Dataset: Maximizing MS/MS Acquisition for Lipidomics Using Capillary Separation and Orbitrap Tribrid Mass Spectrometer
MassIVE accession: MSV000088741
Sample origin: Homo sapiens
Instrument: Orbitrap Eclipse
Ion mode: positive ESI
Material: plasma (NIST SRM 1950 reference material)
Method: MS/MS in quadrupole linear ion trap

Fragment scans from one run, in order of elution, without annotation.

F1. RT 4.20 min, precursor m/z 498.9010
strong (>30%): 226.9040 158.9141
medium (5-30%): 90.9701 480.9040 294.8920 392.0740 155.0121
weak (<5%): 320.9481 101.9960 451.0991 481.3420 324.0960 495.7880 245.0710 181.0410 409.4170 396.7400 281.1150 467.2390 384.9300 200.8420 175.1470 162.0271 378.9040 160.0650 305.8750 85.9060 307.0860

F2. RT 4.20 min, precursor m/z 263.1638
strong (>30%): 64.9051 95.0760 81.0790 56.9321 164.0840 216.9980 105.0720 70.9160
medium (5-30%): 162.9971 108.9160 144.9931 137.0640 244.9320 221.0831 112.9601 146.9480 151.1981 122.9561 161.8400 215.0850 96.9770 135.0010 235.1361 90.9651 148.9521 159.8940 160.9101 148.1611

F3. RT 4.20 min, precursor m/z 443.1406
strong (>30%): 203.0540
medium (5-30%): 185.0660 139.0410 70.9861 57.0431 121.0300
weak (<5%): 222.0530 220.9931 148.9670

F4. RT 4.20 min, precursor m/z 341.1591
strong (>30%): 72.9611 90.9840 99.0020 74.0110 100.0091
medium (5-30%): 91.9270 56.9981 325.7030 251.0160 326.1090 85.0511 325.1470 71.0260 244.2850 267.9710 307.1031 74.9800 229.8811 157.1480 66.8950
weak (<5%): 173.1051 157.8610 272.2090 141.1610 177.2290 112.0541 254.2620 114.0261

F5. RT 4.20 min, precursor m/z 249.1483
strong (>30%): 193.1030 161.0361 117.9720 57.0080
medium (5-30%): 59.0020 132.9050 174.9711 69.0470 123.0290 231.1050 203.0561 80.9730 95.0880 92.9710 120.9931 146.9311 137.0930 149.1481 111.1231 66.9080 44.9050 115.0920 220.9501 191.0831 151.1200 213.0241 173.1630 134.9471

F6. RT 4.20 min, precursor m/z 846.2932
strong (>30%): 239.1301 225.0040 295.1410
medium (5-30%): 220.9700 313.0430 91.0920 238.1810 713.2190 359.1011 629.3180 603.1511 440.0000 368.9940 331.9040 649.2160 355.0021 520.2640 766.9990 362.0270 803.4460 709.8271 298.8401 699.1400 475.1560 511.9691 363.3880 226.7651 791.2820

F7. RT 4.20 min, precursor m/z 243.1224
strong (>30%): 102.0360 123.0790 202.1371
medium (5-30%): 193.1800 81.0210 56.9411 61.9610 85.1211 145.0760 143.0670 128.1660 67.0020 173.1200 54.8981 57.9731
weak (<5%): 95.0760 196.9591 112.9650 184.1221 215.0341 227.0211 165.0410 83.0040

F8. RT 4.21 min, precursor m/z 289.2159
strong (>30%): 90.9781 289.2201
medium (5-30%): 121.1360 271.2180 229.0441 123.1490 56.9100 201.1160 148.0330 221.0330 243.2221 96.9910 109.0351 119.0570 106.9440 177.0700 145.0200 135.0650 95.1081 165.9961 231.0791 261.1940 128.9341 226.1751 161.0540 54.9381 205.2080 189.1120

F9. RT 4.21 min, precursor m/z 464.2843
strong (>30%): 360.9800
medium (5-30%): 431.0630 342.8280 73.0140 359.0780 335.2391 169.0700 360.0770 343.2370 170.9970 148.9830
weak (<5%): 91.0201 359.7200 429.1441 224.9950 102.0280 447.0360 341.9170 285.0910 210.1570 299.9410 340.9320 372.1530 222.7540 431.6880 151.0670 362.0970 197.0971

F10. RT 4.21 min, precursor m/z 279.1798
strong (>30%): 266.9060 72.9830 265.0180 91.0920
medium (5-30%): 57.0100 150.9630 123.0660 97.1211 150.0090 80.9561 225.0220 109.0891 95.0520 68.9611 263.0400 148.9111 244.9460 54.9860 164.9510 211.0710 70.9790 178.9750 137.0980 221.2270 121.1050 107.0560 66.9640 253.0960

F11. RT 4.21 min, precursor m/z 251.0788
strong (>30%): 58.9380
medium (5-30%): 149.0560 98.9741 120.0540 233.0530 57.0250 95.1140
weak (<5%): 153.0060 84.9260 135.1001 175.0370 215.0491 163.0510 109.0700 117.0360 205.0960 147.1650

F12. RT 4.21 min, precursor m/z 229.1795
strong (>30%): 100.0670 107.9891
medium (5-30%): 68.9881 114.1180 55.0180 115.0080 150.9810 95.0700 83.1171 88.0550
weak (<5%): 111.0510 97.0260 66.8930 109.1310 57.0281 123.0810 101.0510 128.9660

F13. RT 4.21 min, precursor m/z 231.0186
strong (>30%): 175.0110 69.0880 56.9180 84.8971 100.9061 212.9100 114.9310 122.9960 109.0730 121.0230 156.8590 203.0720 97.1041 95.1250 171.1141 81.0591 158.9921 70.0430 119.0960
medium (5-30%): 137.1411 187.1111 184.8930 145.0531 111.1120 129.0870 91.0600 71.0660 195.1750

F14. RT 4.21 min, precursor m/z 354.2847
strong (>30%): 87.0061 58.9880
medium (5-30%): 101.0841 81.0901 227.0590 103.0760 336.4070 175.1470 100.1321 202.1200 114.1380 196.1301 88.0861 225.0090 184.1820 312.9510 301.0510 182.0850 167.0820 122.9810 116.9941 319.1040 273.2030 213.0081 335.7400 230.1450 109.0130 211.9691

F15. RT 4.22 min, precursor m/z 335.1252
strong (>30%): 149.9121 56.9340 289.9160 86.9530 201.1251 149.1421 201.7660 89.0080 83.9250 202.8451 151.1381 212.7690 300.0490 163.1311 180.1950 134.8750 96.8680 214.0850 71.0680 169.0980 90.9320 147.0760 218.9751 241.9620 244.8860
medium (5-30%): 192.0481 318.3011 293.9000

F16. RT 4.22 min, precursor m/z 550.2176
strong (>30%): 239.9340 238.9280 241.0351 222.1060 241.8580 296.0771 221.1310 224.9960 223.0601 372.2461 149.0901 298.1020 300.9940 223.9410
medium (5-30%): 299.2400 166.9040 370.9840 228.2330 227.1050 226.0280 295.1230 356.2761 301.8390 149.9720 297.0500 371.3460 92.0871 370.1580

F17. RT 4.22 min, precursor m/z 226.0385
strong (>30%): 54.9600 83.0670
medium (5-30%): 72.9560 84.8830 90.9591 209.1700
weak (<5%): 109.0830 121.1240 122.9880 69.0590 57.0240 95.0580

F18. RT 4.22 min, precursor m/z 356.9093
strong (>30%): 90.9440 220.8721 286.9600 73.0140
medium (5-30%): 284.9871 99.0510 339.1430 270.9030 250.2760 75.0990 288.9470 293.2691
weak (<5%): 54.9841 193.0050 340.8390 289.2921 216.0230 225.9040 306.7191 73.8880 91.9100 81.0750 302.7361 310.6830 205.0431 107.9990 208.9051 202.9810

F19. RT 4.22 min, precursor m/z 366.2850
strong (>30%): 57.0111 101.0950 115.0610 58.9941
medium (5-30%): 331.1020 175.1270 316.0901 157.1471 149.1791 201.8971 142.1650 330.1301 87.9641 151.0070 193.0580 155.0810 348.1770 142.9111 240.2630 334.0350 116.9020 302.3741 221.0110 301.9950 203.2580 123.1490 173.8580 97.0020

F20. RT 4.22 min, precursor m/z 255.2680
strong (>30%): 57.0200 69.0071 70.9680 94.9791 83.0680 199.1260 54.9551 97.0600 237.0791 98.9701
medium (5-30%): 80.9780 84.9860 139.0151 162.9960 109.0070 107.0461 161.1340 113.9970 210.9921 209.0860 142.0130 121.1110 230.7980 123.1021 195.1250 159.0080 155.1780 137.0440

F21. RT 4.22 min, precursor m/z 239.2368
strong (>30%): 221.1550 91.0960 73.0091 104.9690
medium (5-30%): 89.0401 57.0200 123.0080 94.9800 109.0960 58.9530 69.0070 165.1150 121.1520 210.9840 175.1021 125.0841 137.1540 148.9860 91.9240
weak (<5%): 82.9861 147.0811 97.1190 113.1180 84.9740 132.9390 197.0410 162.8741 192.9390

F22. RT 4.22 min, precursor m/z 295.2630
strong (>30%): 225.1150
medium (5-30%): 90.9901 73.0210 226.9850
weak (<5%): 56.9680 229.0180

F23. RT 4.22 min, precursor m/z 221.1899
strong (>30%): 91.0660 72.9540
medium (5-30%): 95.0021
weak (<5%): 143.0000 105.0090 123.1500 75.0580 206.9390 161.0060 179.0590 137.0361 58.0130 56.9920 77.0390 80.9990

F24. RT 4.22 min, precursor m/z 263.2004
strong (>30%): 65.0470 57.0410 136.9621 245.0291 81.0530 109.0800 133.0381 216.9551 189.1180 219.0010 162.9541 191.1031 144.9351 101.0250 95.0980 146.9400 123.0120 135.0380 149.0271 55.0281 202.7701 92.9990 199.0601 161.0190 71.0251 220.9301 175.1050 119.0120

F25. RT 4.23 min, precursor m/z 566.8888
strong (>30%): 226.9250
medium (5-30%): 526.9711 158.9570 90.9991 362.7971 294.7830 431.0370 350.9250 467.0271 331.6680
weak (<5%): 499.2981 383.3430 184.0490 538.7500 432.9420 424.7110 426.6640 304.7341 452.3330 262.9640 509.2260 351.2360 384.9430 454.8490 383.7520 505.1390 241.8050 435.7170

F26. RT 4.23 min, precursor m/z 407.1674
strong (>30%): 102.1130 356.6691 361.0730 123.0260 337.1970 293.1700 339.3280 329.0170 347.1511 183.8870 334.7200 371.1541 389.0401 177.1730 70.9830 234.2900 285.2830 224.2580 328.1620 168.8270 185.0620 215.1110 228.9810
medium (5-30%): 134.9300 202.1790 243.0490 204.9050 350.3170

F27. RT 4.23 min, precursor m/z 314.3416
strong (>30%): 91.0611 54.9271 225.1040 92.0490 148.9691 81.0790 149.9890
medium (5-30%): 99.0861 225.9850 79.0630
weak (<5%): 56.9260 152.9930 72.9490 100.0091 228.0681 107.1051

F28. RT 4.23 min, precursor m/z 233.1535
strong (>30%): 57.0140 215.1050 58.9651 158.9700 84.9681 132.9351 109.1121 177.2030 204.9521 173.0490 107.0520 145.0970 175.1020
medium (5-30%): 187.0450 95.1040 123.0060 121.0520 164.9441 190.9970 100.8950 104.9471 162.9991 135.0550 149.0750 102.9530 91.0591 168.9010 126.0251

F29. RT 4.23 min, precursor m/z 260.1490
strong (>30%): 113.0050 54.9380
medium (5-30%): 242.0150 216.1951 111.0411 160.0671 213.9721 108.9800 99.0710 115.0051 157.0301
weak (<5%): 242.7560 167.9270 158.0951 245.8000 129.9611 203.2091 58.0590 140.1340 175.1970 159.0830 97.9101 128.1150 218.8900 150.8870 87.9830 66.9940 130.9330

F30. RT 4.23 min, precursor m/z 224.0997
strong (>30%): 149.9520 148.9920 100.0810 73.0050
medium (5-30%): 167.8570 92.9660 73.9970 90.9840 92.0080 58.9160 142.0161 209.9890 74.9510 206.0240 87.0980 178.1501 112.0311 155.8210 164.0920 88.0271 81.0510 82.9330 183.0180 69.0330 104.9891 54.9340 195.9980 66.9520

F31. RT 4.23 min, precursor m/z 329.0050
strong (>30%): 91.0100 98.9750 149.0660 223.1081
medium (5-30%): 241.0041 227.0410 239.0010 109.0920 56.9630 175.9400 221.2300 111.0880 201.0701 85.0941 147.1320 156.9280 165.0541 175.2071 239.9060 123.0690 246.0130 66.9790 84.1150
weak (<5%): 277.1290 219.1871 313.1220 126.9350 309.0000

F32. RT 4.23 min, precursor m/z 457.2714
strong (>30%): 102.1111 335.2390 246.1320 285.0061 184.1920 407.2290
medium (5-30%): 407.8641 202.1341 247.0541 83.9670 306.7450 145.1660 422.1201 376.7591 439.1450 298.1150 439.4570 193.1220 345.2870 256.2461 284.3320 348.2050 315.9341 146.0490 185.1270 215.2090 211.1290 302.0741

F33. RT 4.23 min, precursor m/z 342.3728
strong (>30%): 99.1270 73.0171 56.9660 85.1060 326.2800 100.0400 87.9621 71.0250
medium (5-30%): 325.8441 91.0450 81.0410 121.1171 95.0171 324.0110 150.9800 190.1050 68.9871 82.9501 295.6950 86.0090 206.0490 148.9540 148.0910 96.0090 135.9940 177.2070 135.0500 183.9890

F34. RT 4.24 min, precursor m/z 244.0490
strong (>30%): 84.9621 83.1070 54.9821 244.0480 159.9951
medium (5-30%): 226.0570 72.9370 216.1160 102.1280 102.9771 112.0810 123.1100 131.9520 130.0431
weak (<5%): 188.0830 144.0930 234.0371 62.0780 57.9330 158.0200 169.9520 80.9940 95.1040 203.1151 141.9170 163.9220 139.9640 121.0170

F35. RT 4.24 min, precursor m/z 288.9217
strong (>30%): 90.9710 98.9830
medium (5-30%): 165.9840 220.7960 229.1171 271.2140 163.0750 175.0670
weak (<5%): 270.8491 121.0680 111.1200 201.1780 54.8990 56.9330 161.0021 272.7290 163.9390 243.2380 81.0120 64.9471 248.1350 164.9131 242.0110 231.1211 62.9940 95.0480 146.9441 124.9700

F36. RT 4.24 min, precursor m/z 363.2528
strong (>30%): 148.9590 57.0090
medium (5-30%): 90.9181 313.0470 158.8730 58.0800 123.0510 250.9560 212.0320
weak (<5%): 101.9921 201.8191 83.9790 226.7740 143.0090 124.0741 185.1270

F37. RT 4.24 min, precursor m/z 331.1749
strong (>30%): 99.0021
medium (5-30%): 108.0910 228.9660 116.9680 313.1311 271.0551 72.9020
weak (<5%): 54.9090 174.9230 194.7680 80.9820 91.0220 85.0020 64.9160 119.0200 238.2360 214.9700 133.0891 125.0891 123.0310 87.0301 56.9371 247.2301 177.0931 240.9411 284.9850 268.1180

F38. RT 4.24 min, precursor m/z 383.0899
strong (>30%): 242.0380
medium (5-30%): 126.1250 215.9621 259.9790 327.0381 260.2930 323.1611
weak (<5%): 203.0471 185.1541 91.0950 225.2550 246.9010 95.0541 198.0900 214.0860 365.3900 114.1291 347.7881 211.0500 262.9360 337.0421 222.8990 291.1601 294.2191 240.7840 235.0520 147.9910 243.2700

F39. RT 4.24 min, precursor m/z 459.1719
strong (>30%): 225.0310 240.0271 226.0611 167.0010 299.9601 149.0020 222.1560 239.1860 299.1330 220.9261 168.0700 149.8710 73.0470
medium (5-30%): 91.0791 226.9860 294.8590 210.8741 281.2771 314.1170 369.9690 227.9971 295.7190 356.0950 296.0430 281.8260 100.0100 337.1530 92.0610

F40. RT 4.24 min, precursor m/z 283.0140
strong (>30%): 142.0320 88.0971
medium (5-30%): 54.9341

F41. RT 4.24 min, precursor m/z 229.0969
strong (>30%): 100.0891
medium (5-30%): 69.0420 114.1301 115.1360 108.0571 54.9460 88.1070
weak (<5%): 72.8900 83.0371 201.0890 151.1140 94.9540 123.0421 97.0960

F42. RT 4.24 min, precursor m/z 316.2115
strong (>30%): 216.0220 57.0100 227.0080
medium (5-30%): 54.9250 91.0780 139.0901 159.0240 123.1330 80.9860 120.9491 175.9680 71.0680 87.0630 139.9350 225.9590 262.9490 98.9741 203.9781 202.9971 83.0840 298.1960 221.1280 217.2480 112.0740 239.2831 183.0690 127.0921 57.9020

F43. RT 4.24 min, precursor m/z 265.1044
strong (>30%): 102.0920 123.0410 159.0261 81.0860
medium (5-30%): 214.9921 177.0011 145.0281 149.0660 163.0870 55.0230 99.0830 246.0601 109.0441 83.0940 84.0710 205.1260 73.0251 142.9931 68.9051 97.0290 128.9150 237.0890 193.1651 134.9651 70.8901 93.0801 191.2261 229.2650

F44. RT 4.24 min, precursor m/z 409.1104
strong (>30%): 228.9901 271.0080
medium (5-30%): 272.9980 231.0281 362.8810
weak (<5%): 349.1691 340.8860 264.9600 391.1611 333.0781 287.1480 257.1060 83.0901 351.1111 111.0831 311.2501 364.8660 247.0400 110.0590 100.9880 288.2750 99.1011 212.9510 223.8341 170.9330 90.9550 355.6891 232.7830

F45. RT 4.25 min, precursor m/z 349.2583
strong (>30%): 147.0611 57.0060 228.9781
medium (5-30%): 331.1031 148.9520 97.0111 99.0930 71.0081 94.9371 119.0090 261.1690 153.0890 179.2021 58.9390 332.3010 136.9481 90.9900 113.0030 280.8480 221.0430 187.1720
weak (<5%): 115.1150 81.0530 205.1180 199.1501 252.9380 260.0080 230.8071

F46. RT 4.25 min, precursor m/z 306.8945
strong (>30%): 121.0321 213.1451 90.9660
medium (5-30%): 99.0240 149.0780 58.9440 85.0971 123.0611 261.0390 102.0751 246.2191 279.0090 83.9800 68.9920 290.0741 171.0091 86.0120 124.0940 228.2621 203.0251 56.9040 161.9501 131.0100 162.9991 108.9391 159.1330 100.0370 288.9871

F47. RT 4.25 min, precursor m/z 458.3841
strong (>30%): 127.0210 74.0461
medium (5-30%): 199.0991 185.0031 203.2030 327.0331 152.9911 84.0361 243.9260 143.9701 335.7100 121.0111 96.9761 367.1390 439.8590 180.7930 285.8430 189.0100 283.2590 188.1390 208.1320 88.0151 277.0950 430.3671 70.9521 123.1410 173.9100 356.0160

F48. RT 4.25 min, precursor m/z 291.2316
strong (>30%): 56.9400 121.0191 197.0620 58.9840 109.0820
medium (5-30%): 273.0720 81.0570 82.9940 105.0420 162.9991 178.9510 217.0320 98.9600 135.1251 149.1530 213.1590 186.9310 100.9270 93.1081 255.0710 89.0671 233.1671 145.0290 87.0440 150.9101 249.8990 91.0051 107.1331

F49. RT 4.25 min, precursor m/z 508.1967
strong (>30%): 244.0161 225.8040 367.3970
medium (5-30%): 226.1200 366.8790 489.9610 473.3280 221.1831 119.8911 400.2140 338.0470 309.8090 391.4800 473.0070 386.1260 237.0040 446.0940 405.3051 439.7840 189.0030 331.2271 329.1950 393.9120 448.4320
weak (<5%): 341.0860 491.0280 250.1631 419.8160

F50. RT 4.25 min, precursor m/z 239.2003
strong (>30%): 221.0530 90.9680 73.0090
medium (5-30%): 105.0640 89.0240 95.1320 56.9950 123.1470 68.9860 133.1120 109.1140 148.8990 163.1060 175.1891 193.0040 59.0360 224.9681 81.0281
weak (<5%): 165.0150 135.0211 166.9250 151.1150 125.0691 136.8950 168.9340 67.0280 118.9380 83.0490

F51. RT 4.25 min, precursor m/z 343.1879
strong (>30%): 163.0240 220.0840 202.0120 105.0640 91.0040 73.0061
medium (5-30%): 123.1110 57.0190 327.0050 101.0950 67.0250 143.0581 93.0450 125.0860 216.0871 324.1530 102.1301 74.9560 135.0611 240.1161 68.9890 274.8480 145.0040 148.8971 111.0640 95.0631 91.9770 74.0181
